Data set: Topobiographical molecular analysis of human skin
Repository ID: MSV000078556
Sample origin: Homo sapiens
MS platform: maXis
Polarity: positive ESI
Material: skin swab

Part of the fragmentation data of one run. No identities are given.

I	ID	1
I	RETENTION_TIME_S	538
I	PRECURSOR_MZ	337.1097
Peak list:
107.9683 / 5
337.1049 / 100

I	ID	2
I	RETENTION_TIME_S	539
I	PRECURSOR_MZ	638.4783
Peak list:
99.0845 / 8
115.1112 / 16
117.0906 / 8
173.1538 / 14
175.1334 / 9
231.1962 / 17
241.1965 / 9
261.7063 / 8
293.2036 / 9
299.2395 / 8
301.2134 / 9
303.9454 / 11
327.7616 / 13
339.2833 / 13
365.7934 / 9
513.3818 / 9
539.9430 / 10
540.4525 / 9
563.3860 / 10
603.5291 / 9
626.9710 / 20
627.4818 / 45
627.9697 / 13
629.4333 / 9
629.4660 / 13
635.3281 / 9
635.4893 / 87
635.9882 / 55
636.4922 / 73
636.5765 / 12
638.4728 / 100

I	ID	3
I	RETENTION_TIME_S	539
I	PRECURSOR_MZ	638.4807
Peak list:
115.1135 / 12
173.1538 / 24
231.1954 / 8
273.2089 / 5
274.1924 / 5
283.2621 / 8
289.2372 / 8
298.7393 / 7
299.2380 / 6
309.2331 / 6
327.7599 / 6
330.2528 / 6
331.2105 / 7
338.7340 / 6
356.7806 / 5
369.2562 / 7
389.2577 / 6
405.3152 / 5
419.6964 / 6
427.3022 / 5
619.4107 / 6
626.9766 / 22
627.4778 / 24
627.9783 / 10
629.4529 / 16
629.9575 / 6
633.8803 / 5
635.4881 / 81
635.9902 / 100
636.4905 / 61

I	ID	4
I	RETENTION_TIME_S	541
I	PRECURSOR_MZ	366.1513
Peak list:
99.9313 / 82
128.1437 / 78
133.1036 / 63
136.0721 / 70
159.0986 / 100
243.1051 / 93
313.0697 / 93
347.3159 / 78
349.1981 / 78

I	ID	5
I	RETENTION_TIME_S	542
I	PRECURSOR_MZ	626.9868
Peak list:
115.1117 / 43
117.0917 / 28
159.1416 / 15
173.1538 / 100
174.1562 / 19
175.1323 / 24
214.1547 / 15
231.1956 / 34
233.1749 / 46
241.2001 / 13
243.1740 / 10
249.2012 / 13
251.1887 / 10
269.7198 / 84
270.2171 / 18
272.1994 / 22
272.6964 / 12
289.2341 / 14
291.2166 / 11
298.7406 / 16
299.7493 / 10
301.2202 / 11
308.2404 / 11
327.7610 / 17
328.2556 / 16
330.2389 / 12
347.2857 / 13
356.7830 / 17
359.2598 / 12
367.2781 / 10
385.8022 / 10
414.8256 / 14
624.1376 / 10
624.7994 / 21
625.1261 / 11
625.4587 / 30

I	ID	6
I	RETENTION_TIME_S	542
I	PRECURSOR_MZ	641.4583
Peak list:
115.1119 / 7
173.1545 / 10
214.1546 / 6
231.1971 / 5
629.4561 / 6
629.9514 / 8
630.4550 / 5
637.9666 / 100
638.4684 / 97
638.9708 / 51
639.4680 / 14

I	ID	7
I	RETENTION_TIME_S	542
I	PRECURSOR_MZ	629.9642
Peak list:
115.1115 / 28
117.0903 / 12
173.1536 / 82
174.1575 / 24
175.1319 / 35
214.1520 / 15
231.1970 / 52
232.1972 / 12
233.1726 / 55
234.1793 / 11
241.1993 / 26
261.2030 / 14
269.7193 / 60
270.2210 / 22
272.1999 / 12
289.2402 / 20
290.2392 / 13
291.2166 / 12
298.7407 / 14
301.2170 / 21
309.2261 / 21
327.7650 / 21
328.2615 / 14
330.2327 / 12
347.2858 / 19
356.7821 / 27
357.2842 / 13
415.3214 / 15
473.3724 / 15
488.3248 / 11
626.4912 / 12
626.9757 / 100
627.1163 / 14
627.4777 / 91
627.5695 / 14
627.9752 / 47

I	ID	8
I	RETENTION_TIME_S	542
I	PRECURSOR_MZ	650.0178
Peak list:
115.0729 / 22
115.1092 / 20
116.0774 / 21
129.0907 / 26
141.1134 / 19
174.1567 / 21
184.0644 / 23
231.1662 / 19
234.0833 / 19
244.8630 / 19
307.2502 / 22
337.1037 / 70
338.1071 / 21
389.2500 / 19
389.8033 / 21
435.3622 / 20
487.8768 / 25
498.8592 / 21
543.3855 / 19
618.3398 / 27
619.4081 / 29
641.4902 / 37
641.8442 / 18
642.4891 / 18
646.4578 / 49
646.8859 / 20
646.9456 / 47
647.4579 / 38
647.9363 / 19
648.4280 / 100

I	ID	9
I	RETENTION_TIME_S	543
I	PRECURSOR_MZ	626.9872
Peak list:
115.1117 / 34
117.0913 / 33
173.1537 / 100
174.1582 / 7
175.1320 / 23
185.1348 / 9
214.1571 / 6
231.1955 / 40
233.1755 / 18
241.1991 / 9
243.1771 / 13
249.2039 / 7
269.7178 / 39
272.1961 / 8
289.2363 / 26
291.2163 / 6
298.7397 / 28
299.2401 / 15
299.7422 / 10
301.2171 / 8
327.7606 / 21
328.2624 / 6
330.2383 / 9
347.2787 / 11
349.2556 / 8
356.7838 / 15
369.2644 / 7
405.3148 / 8
414.8287 / 7
424.3269 / 6
443.8429 / 8
487.3261 / 8
624.8000 / 8
625.1243 / 13
625.4603 / 7

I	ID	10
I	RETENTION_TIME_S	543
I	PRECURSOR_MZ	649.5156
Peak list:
115.0728 / 14
115.1112 / 16
117.0906 / 20
173.1577 / 13
214.1555 / 13
226.9506 / 14
231.1954 / 18
337.1082 / 47
338.1076 / 25
363.2462 / 14
416.3307 / 12
464.9099 / 13
482.3679 / 14
490.6999 / 12
612.4410 / 14
637.4356 / 26
637.9343 / 12
640.9909 / 15
641.5081 / 22
641.9849 / 14
642.5039 / 16
645.9489 / 81
646.4582 / 100
646.9501 / 67
647.4527 / 34
647.7275 / 15
647.7769 / 18
647.8619 / 15
647.9714 / 19

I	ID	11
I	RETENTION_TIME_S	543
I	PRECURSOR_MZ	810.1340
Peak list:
107.9689 / 33
111.0459 / 40
115.1126 / 33
116.0816 / 33
117.0907 / 100
149.0923 / 33
157.1212 / 52
173.1542 / 45
174.1566 / 33
175.1372 / 58
203.1631 / 40
227.1903 / 33
231.1981 / 38
233.1743 / 33
277.2328 / 32
309.1107 / 37
309.2715 / 32
347.2776 / 33
365.3295 / 42
372.2534 / 37
407.3015 / 37
500.3877 / 35
616.1317 / 47
638.9711 / 35
640.4483 / 75
640.9460 / 68
641.4781 / 37
677.4771 / 33
776.5374 / 35
801.0606 / 37
801.3138 / 33
806.6975 / 37
808.0081 / 33
808.2963 / 42

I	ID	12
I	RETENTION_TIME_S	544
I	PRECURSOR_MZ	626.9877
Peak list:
115.1126 / 35
117.0915 / 21
173.1543 / 100
174.1582 / 10
175.1339 / 11
214.1553 / 12
231.1952 / 45
232.1986 / 7
233.1749 / 36
241.1996 / 10
243.1775 / 15
269.7208 / 46
270.2198 / 15
272.1973 / 19
272.7013 / 5
289.2371 / 21
291.2184 / 10
298.7403 / 48
299.2414 / 10
301.2166 / 12
308.2455 / 6
309.2304 / 5
327.7607 / 29
328.2638 / 13
330.2385 / 7
347.2782 / 10
356.7810 / 13
357.2877 / 7
359.2576 / 7
385.8040 / 7
386.3098 / 6
405.3186 / 10
414.8234 / 5
443.8432 / 5
625.1310 / 5
625.4647 / 8

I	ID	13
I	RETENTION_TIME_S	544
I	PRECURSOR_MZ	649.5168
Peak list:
115.1123 / 40
117.0917 / 21
173.1541 / 39
231.1964 / 24
233.1729 / 13
237.1074 / 17
294.1302 / 13
299.1982 / 12
305.2014 / 15
309.1993 / 14
337.1033 / 17
400.3262 / 13
453.3063 / 14
626.9880 / 13
637.9473 / 19
640.9913 / 27
641.5009 / 38
642.4874 / 22
645.2665 / 14
645.8597 / 14
645.9523 / 74
646.4532 / 99
646.9556 / 100
647.4536 / 32
647.9105 / 26
647.9654 / 23

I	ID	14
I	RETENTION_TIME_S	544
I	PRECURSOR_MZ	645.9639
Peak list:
115.1135 / 8
116.1245 / 4
161.0051 / 4
173.1536 / 7
174.1565 / 5
202.1386 / 4
265.9592 / 4
309.0950 / 4
318.2090 / 4
501.3132 / 6
513.8458 / 4
575.3662 / 4
626.9857 / 6
634.4363 / 4
637.4409 / 9
637.9503 / 5
640.9895 / 16
641.4897 / 6
641.9507 / 15
642.4513 / 15
642.9489 / 6
643.1595 / 6
645.9558 / 100

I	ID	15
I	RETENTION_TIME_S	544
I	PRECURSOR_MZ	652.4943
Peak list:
115.1125 / 6
173.1546 / 13
174.1557 / 6
175.1341 / 5
207.1355 / 4
231.2027 / 4
337.1037 / 9
359.8705 / 4
626.9805 / 7
629.4634 / 6
640.4447 / 4
641.4929 / 11
641.9950 / 6
648.4276 / 6
648.9327 / 26
649.1076 / 4
649.4320 / 22
649.5031 / 81
649.7206 / 5
649.9300 / 8
650.0074 / 100
650.4296 / 11
650.5098 / 45
650.5977 / 6
650.7599 / 4
652.4849 / 37

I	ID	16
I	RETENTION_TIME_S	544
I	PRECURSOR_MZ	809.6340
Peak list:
115.1112 / 17
117.0915 / 45
159.1385 / 15
171.1213 / 19
173.1536 / 100
231.1929 / 18
246.9393 / 17
250.2055 / 17
283.2602 / 16
284.2683 / 16
297.2755 / 17
311.2152 / 15
357.2992 / 15
365.1320 / 14
412.0057 / 17
479.0422 / 18
521.3678 / 17
597.4976 / 20
609.1786 / 15
640.4473 / 70
640.9367 / 24
641.4729 / 23
647.4776 / 15
648.9202 / 15
685.4911 / 15
686.1575 / 14
759.6279 / 18
775.5353 / 15
781.0151 / 17
803.5731 / 14
805.5722 / 23
806.7148 / 15

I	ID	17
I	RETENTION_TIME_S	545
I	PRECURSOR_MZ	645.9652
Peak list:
115.1114 / 34
117.0913 / 62
173.1526 / 89
231.1964 / 38
312.7569 / 32
337.1046 / 34
570.3937 / 24
624.1725 / 25
637.4371 / 77
637.5260 / 23
637.9554 / 47
638.4509 / 32
640.9827 / 78
641.4418 / 49
641.4869 / 32
641.9614 / 53
642.3835 / 27
642.4518 / 100
642.9619 / 44
643.4679 / 23
644.1417 / 25

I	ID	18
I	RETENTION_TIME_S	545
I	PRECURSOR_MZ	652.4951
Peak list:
115.1123 / 7
117.0911 / 10
173.1563 / 11
191.0288 / 4
255.2308 / 4
269.7206 / 6
283.2603 / 6
337.1079 / 10
626.9830 / 5
627.1563 / 4
627.4866 / 8
640.9904 / 12
641.4914 / 5
641.9940 / 6
648.4122 / 5
648.9344 / 19
649.4322 / 17
649.5061 / 100
649.9410 / 10
650.0075 / 77
650.4279 / 5
650.5081 / 57
652.4869 / 54

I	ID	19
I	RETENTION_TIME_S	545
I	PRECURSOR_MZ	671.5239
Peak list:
111.1193 / 11
141.0875 / 8
162.0513 / 8
223.0264 / 8
231.1952 / 10
250.1773 / 9
251.1531 / 9
365.1467 / 7
371.2550 / 8
389.9094 / 8
394.7965 / 8
403.2235 / 8
405.2181 / 8
454.7638 / 8
533.8807 / 9
633.0902 / 10
637.4305 / 10
640.2991 / 9
640.4473 / 100
640.5089 / 13
640.9452 / 50
641.0790 / 8
641.4458 / 10
641.9553 / 13
642.9581 / 9
662.9921 / 10
663.4647 / 7
664.4900 / 9
668.4986 / 8
668.6244 / 7
669.0230 / 10
669.4362 / 20
669.8049 / 11
669.9193 / 14
669.9599 / 9

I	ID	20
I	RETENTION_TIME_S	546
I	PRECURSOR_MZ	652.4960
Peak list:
173.1541 / 14
175.1328 / 4
231.1956 / 8
337.1048 / 6
338.1086 / 6
464.3745 / 4
626.9726 / 9
627.4799 / 4
640.9899 / 5
641.4863 / 8
641.9932 / 7
648.4279 / 8
648.9326 / 16
648.9922 / 4
649.4372 / 19
649.5056 / 82
649.9379 / 12
650.0058 / 100
650.4373 / 9
650.5060 / 46

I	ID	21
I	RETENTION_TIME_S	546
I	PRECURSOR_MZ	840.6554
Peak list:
101.1134 / 7
117.0913 / 6
131.0816 / 6
155.1265 / 6
185.1557 / 6
213.1724 / 8
217.0867 / 8
217.1482 / 6
227.2007 / 100
227.7571 / 5
228.1774 / 5
228.2034 / 10
232.1656 / 5
268.3021 / 5
269.7140 / 5
272.7065 / 6
274.2156 / 6
300.7892 / 5
365.1323 / 4
540.2156 / 5
597.4274 / 5
615.4808 / 6
640.4452 / 12
645.4136 / 5
682.9586 / 6
746.4037 / 6
796.5770 / 5
817.4739 / 5
830.0617 / 5
837.5585 / 6
837.6226 / 7
837.7722 / 5
837.9160 / 6
838.0714 / 6
838.5870 / 4

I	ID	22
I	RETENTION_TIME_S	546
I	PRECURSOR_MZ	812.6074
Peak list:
115.1126 / 19
117.0895 / 6
157.1237 / 6
173.1553 / 12
174.1564 / 16
175.1304 / 9
185.1341 / 5
217.1775 / 5
231.1964 / 16
233.1737 / 9
327.7595 / 7
365.1330 / 5
368.2654 / 7
369.2504 / 6
424.3486 / 6
427.3113 / 6
487.3164 / 6
503.3454 / 6
564.3463 / 6
640.2537 / 6
640.4623 / 8
640.9441 / 8
641.4442 / 10
648.4798 / 6
719.5192 / 6
801.1024 / 8
801.5676 / 6
801.6577 / 6
802.1306 / 6
807.2232 / 6
809.6165 / 71
809.9396 / 7
810.1141 / 100
810.3217 / 6
810.6172 / 58
810.8986 / 8

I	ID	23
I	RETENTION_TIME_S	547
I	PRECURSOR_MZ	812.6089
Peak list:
115.1123 / 9
117.0913 / 5
173.1548 / 16
214.1546 / 6
231.1945 / 8
233.1740 / 12
234.1775 / 6
269.7214 / 4
272.1912 / 4
349.2539 / 4
367.2701 / 5
394.8239 / 4
640.4398 / 5
640.9430 / 13
641.4526 / 6
725.9166 / 6
801.0832 / 6
806.3589 / 4
809.6148 / 78
810.1153 / 100
810.4864 / 4
810.6158 / 66

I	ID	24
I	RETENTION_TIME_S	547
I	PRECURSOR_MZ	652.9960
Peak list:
107.9710 / 5
115.1126 / 9
117.0884 / 6
173.1554 / 24
176.1405 / 6
233.1726 / 6
261.1180 / 5
270.2235 / 6
272.1847 / 5
298.7478 / 7
313.1718 / 6
337.1056 / 33
338.7048 / 5
342.9220 / 5
370.8029 / 5
523.3716 / 5
581.2468 / 5
618.6116 / 5
626.9775 / 13
627.4775 / 18
629.4560 / 6
640.9844 / 9
641.4971 / 10
647.4927 / 6
649.4368 / 26
649.5035 / 100
649.6851 / 5
649.9396 / 12
650.0049 / 79
650.1879 / 8
650.4280 / 6
650.5090 / 60
650.9677 / 5
651.0060 / 18
651.3135 / 5
652.9877 / 38

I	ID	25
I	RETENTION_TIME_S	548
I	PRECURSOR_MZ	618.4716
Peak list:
115.1121 / 23
117.0911 / 28
173.1530 / 100
174.1608 / 14
175.1321 / 27
176.1373 / 12
191.1243 / 4
231.1628 / 7
231.1957 / 43
231.2448 / 4
232.1920 / 5
233.1751 / 28
234.1796 / 9
241.1995 / 4
251.1910 / 5
261.2046 / 9
289.1934 / 5
289.2368 / 12
290.2315 / 5
291.2161 / 18
292.2167 / 5
328.2472 / 4
349.2590 / 10
358.7663 / 6
407.2962 / 9
408.3040 / 5
465.3402 / 9
474.3441 / 5
523.3919 / 8
524.3792 / 6
581.4233 / 8
599.4475 / 5
600.3389 / 4
600.4509 / 6
615.9555 / 6
616.4465 / 7

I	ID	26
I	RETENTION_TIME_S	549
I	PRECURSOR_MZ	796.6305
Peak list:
95.0896 / 6
122.0865 / 7
138.0926 / 6
142.1189 / 6
173.1543 / 6
175.1359 / 9
203.1660 / 7
214.9739 / 6
226.9447 / 6
227.2003 / 100
228.2027 / 14
231.2007 / 6
232.2098 / 6
250.2069 / 7
271.9846 / 6
289.2377 / 6
290.2221 / 6
298.7410 / 6
327.7486 / 11
360.2779 / 6
365.2839 / 6
389.7796 / 6
406.3232 / 6
465.3303 / 6
467.3954 / 6
521.2043 / 6
546.7180 / 7
597.9398 / 6
640.4442 / 16
640.9529 / 6
641.4664 / 6
669.9126 / 6
683.8887 / 8
792.5642 / 6
793.5552 / 6
794.5575 / 6

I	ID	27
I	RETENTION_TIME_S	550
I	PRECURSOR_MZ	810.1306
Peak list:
115.1112 / 40
117.0908 / 27
157.1227 / 10
159.1416 / 9
173.1520 / 100
174.1571 / 13
175.1331 / 14
227.1989 / 10
231.1954 / 47
232.2012 / 9
233.1727 / 29
241.1997 / 9
289.2416 / 13
291.2166 / 15
349.2578 / 10
601.4264 / 9
640.9407 / 9
641.4393 / 9
732.5689 / 9
801.0966 / 18
804.0745 / 9
807.5497 / 10
808.5905 / 14

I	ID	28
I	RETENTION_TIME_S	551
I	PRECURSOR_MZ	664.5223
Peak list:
115.0771 / 30
115.1102 / 48
173.1538 / 60
199.1694 / 100
215.9282 / 27
231.1915 / 39
233.1787 / 46
282.8956 / 29
285.2143 / 27
289.2418 / 38
330.2440 / 29
371.2391 / 25
377.7801 / 26
496.3888 / 30
583.4969 / 30
627.4946 / 29
655.9980 / 39
656.4922 / 82
657.0063 / 27
657.5278 / 26
658.4731 / 27
658.9734 / 26
661.4745 / 50
661.9525 / 29

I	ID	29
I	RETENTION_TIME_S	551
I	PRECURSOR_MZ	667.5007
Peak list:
115.1170 / 6
117.0909 / 16
171.1357 / 5
173.1542 / 10
175.1338 / 6
214.1545 / 10
216.1649 / 6
231.1919 / 12
262.1856 / 5
295.2667 / 5
298.7431 / 6
299.2429 / 6
329.7456 / 6
349.2056 / 6
362.8940 / 5
380.2475 / 6
405.3300 / 6
445.8408 / 6
446.1515 / 6
481.8660 / 6
505.3220 / 7
533.3890 / 6
591.9557 / 6
655.9889 / 16
656.4987 / 10
658.4718 / 9
664.5103 / 86
664.8740 / 6
665.0129 / 100
665.5092 / 52

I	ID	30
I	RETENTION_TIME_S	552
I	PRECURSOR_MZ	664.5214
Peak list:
115.1132 / 69
117.0914 / 35
118.0931 / 32
173.1551 / 57
174.1593 / 25
231.1955 / 44
233.1726 / 84
269.7206 / 37
271.1950 / 26
301.2248 / 24
313.1944 / 22
347.2784 / 23
359.2560 / 40
365.1387 / 23
619.4358 / 32
651.0945 / 22
655.9928 / 91
656.4972 / 100
656.9928 / 30
657.1577 / 34
657.5101 / 38
658.4789 / 26
658.9669 / 40
661.4756 / 24
662.4971 / 31
662.8316 / 29
